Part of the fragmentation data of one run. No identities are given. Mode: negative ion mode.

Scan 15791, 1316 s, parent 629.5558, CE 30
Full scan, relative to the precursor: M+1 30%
strong (>30%): 86.923 158.890 196.056 202.092 289.076 381.227

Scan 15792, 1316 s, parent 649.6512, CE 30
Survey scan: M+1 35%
strong (>30%): 59.013 649.649
medium (5-30%): 75.027 91.021 99.871 119.998 133.004 134.944 145.054 469.158

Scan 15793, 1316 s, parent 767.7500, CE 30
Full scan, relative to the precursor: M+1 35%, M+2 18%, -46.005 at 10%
strong (>30%): 86.063 92.962 123.982 137.126 155.154 183.834 215.271 244.174 325.779 360.973 408.676 564.765 701.679 724.719

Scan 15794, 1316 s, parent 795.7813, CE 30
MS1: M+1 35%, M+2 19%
strong (>30%): 55.951 56.958 118.957 119.062 128.009 186.937 214.065 278.755 760.956

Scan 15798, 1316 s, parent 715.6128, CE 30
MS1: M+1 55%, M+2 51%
strong (>30%): 50.935 53.957 73.031 81.886 91.118 535.108 595.983 625.053 684.576 700.756

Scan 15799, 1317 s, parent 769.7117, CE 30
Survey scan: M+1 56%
strong (>30%): 184.853 231.183 316.704 332.323 393.834 586.345 645.860 700.391

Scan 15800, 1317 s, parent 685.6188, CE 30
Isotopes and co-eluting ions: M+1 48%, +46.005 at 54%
strong (>30%): 114.100 162.142 166.041 195.797 228.234 245.302 256.274 275.806 279.168 453.370 459.980 461.090 520.915 560.380

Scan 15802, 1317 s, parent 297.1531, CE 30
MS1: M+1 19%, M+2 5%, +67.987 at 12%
strong (>30%): 297.153
weak (<5%): 162.155 183.012 210.999 211.012 232.926 236.873 281.016

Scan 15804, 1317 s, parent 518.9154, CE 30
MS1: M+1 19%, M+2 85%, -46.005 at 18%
strong (>30%): 65.001 72.999 89.122 113.966 144.090 187.076 269.731

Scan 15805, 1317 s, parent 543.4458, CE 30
strong (>30%): 54.337 72.538 91.021 167.975 302.607
medium (5-30%): 51.469 60.608 64.814 99.594 100.381 100.672 111.379 117.583 219.619 474.358

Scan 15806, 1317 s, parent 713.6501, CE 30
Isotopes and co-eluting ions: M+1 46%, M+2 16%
strong (>30%): 101.900 105.917 124.110 176.957 185.996 274.310 343.977 542.274 592.693 607.715 620.623

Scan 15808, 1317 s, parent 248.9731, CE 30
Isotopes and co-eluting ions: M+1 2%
strong (>30%): 248.973
medium (5-30%): 112.985
weak (<5%): 154.973

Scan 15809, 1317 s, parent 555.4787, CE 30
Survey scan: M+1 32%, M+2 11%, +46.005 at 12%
strong (>30%): 91.021 93.017 213.087 463.452
medium (5-30%): 93.000 213.100 349.938 387.386 393.881 505.745 535.490

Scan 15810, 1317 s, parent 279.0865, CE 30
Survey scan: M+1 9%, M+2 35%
strong (>30%): 128.009
medium (5-30%): 215.115 243.109
weak (<5%): 232.925 236.915

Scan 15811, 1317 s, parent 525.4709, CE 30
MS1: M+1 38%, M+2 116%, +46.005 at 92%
strong (>30%): 91.021 509.439
medium (5-30%): 59.007 59.013 74.990 75.008 93.000 99.045 108.897 120.957 263.786 286.803 293.325 314.262 364.894

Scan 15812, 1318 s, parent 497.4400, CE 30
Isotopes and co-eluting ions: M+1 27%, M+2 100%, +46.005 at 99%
strong (>30%): 91.021 481.408
medium (5-30%): 93.000 169.036 210.766 285.333 356.238 395.417 442.415

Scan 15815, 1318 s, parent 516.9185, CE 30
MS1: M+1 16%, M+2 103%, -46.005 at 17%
strong (>30%): 56.003 73.957 98.042 191.029 298.059 463.231 464.789 476.137 491.844

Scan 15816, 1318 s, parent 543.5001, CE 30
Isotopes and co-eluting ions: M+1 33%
strong (>30%): 210.989 211.002
medium (5-30%): 54.942 65.073 76.044 91.021 106.915 150.989 156.092 507.380

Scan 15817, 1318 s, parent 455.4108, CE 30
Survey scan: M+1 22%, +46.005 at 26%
strong (>30%): 455.410
medium (5-30%): 55.077 55.942 59.013 74.964 75.008 192.225 201.960 317.863 325.185 439.360

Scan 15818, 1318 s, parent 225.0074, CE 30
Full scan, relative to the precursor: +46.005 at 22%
strong (>30%): 225.007
medium (5-30%): 208.976
weak (<5%): 80.907 90.021 141.009

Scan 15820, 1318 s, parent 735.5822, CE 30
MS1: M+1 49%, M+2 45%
strong (>30%): 211.957
medium (5-30%): 59.013 91.021 183.875 199.191 211.945 217.156 271.051 275.064 280.944 309.706 520.323 649.789

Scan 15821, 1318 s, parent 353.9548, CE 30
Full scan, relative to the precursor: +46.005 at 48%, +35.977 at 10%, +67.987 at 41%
strong (>30%): 217.979
medium (5-30%): 106.985 285.967
weak (<5%): 52.055 55.002 75.037 179.972

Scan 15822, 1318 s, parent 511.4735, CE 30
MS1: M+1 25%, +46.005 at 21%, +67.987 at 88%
strong (>30%): 91.021 495.423 511.473
medium (5-30%): 54.031 59.013 72.992 75.008 102.852 228.929 255.836 341.854 398.897 437.659

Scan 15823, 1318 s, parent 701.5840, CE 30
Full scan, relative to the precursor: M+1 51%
strong (>30%): 210.229
medium (5-30%): 121.138 173.881 210.217 257.733 295.995 444.806 446.654 540.637

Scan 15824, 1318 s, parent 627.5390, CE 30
strong (>30%): 210.208 210.228
medium (5-30%): 63.030 85.067 91.063 139.021 210.189 210.248 210.266 434.198

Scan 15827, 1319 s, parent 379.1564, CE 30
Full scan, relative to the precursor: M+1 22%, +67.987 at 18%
strong (>30%): 311.169
medium (5-30%): 174.956
weak (<5%): 119.076 255.282

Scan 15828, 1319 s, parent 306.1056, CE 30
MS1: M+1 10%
strong (>30%): 61.987
medium (5-30%): 59.986 72.064 77.999 102.956 103.086 103.909 112.984 128.009 214.017 214.030

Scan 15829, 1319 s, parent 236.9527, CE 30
strong (>30%): 178.910 210.256 210.269
medium (5-30%): 61.989 218.942 231.100 236.952
weak (<5%): 61.998

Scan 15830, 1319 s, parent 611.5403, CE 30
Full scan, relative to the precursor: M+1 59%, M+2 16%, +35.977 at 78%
strong (>30%): 91.021 93.017 210.250 210.268 519.516
medium (5-30%): 69.097 75.951 133.068 139.995 186.111 210.229 260.277 283.045 469.021

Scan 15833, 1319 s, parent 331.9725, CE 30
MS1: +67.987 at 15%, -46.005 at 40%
strong (>30%): 128.009 217.979
medium (5-30%): 195.997 213.971 310.748
weak (<5%): 84.077 89.009 112.984 191.941 204.969

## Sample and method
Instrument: Thermo Q Exactive HF-X Orbitrap
Study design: Lipidomics of plasma lipoprotein fractions separated by size exclusion chromatography from transgenic mice carrying human PNPLA3 I148M or wild-type PNPLA3. The aim is to compare triglyceride abundance across VLDL fractions to assess VLDL secretion differences.
Run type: pooled QC
Method: reversed phase C30, polarity switching
Run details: sample source: Plasma VLDL Fraction; material: Blood (plasma); chromatography: Reversed phase; Thermo Accucore C30 (150 x 2.1 mm, 2.6 µm)
Study: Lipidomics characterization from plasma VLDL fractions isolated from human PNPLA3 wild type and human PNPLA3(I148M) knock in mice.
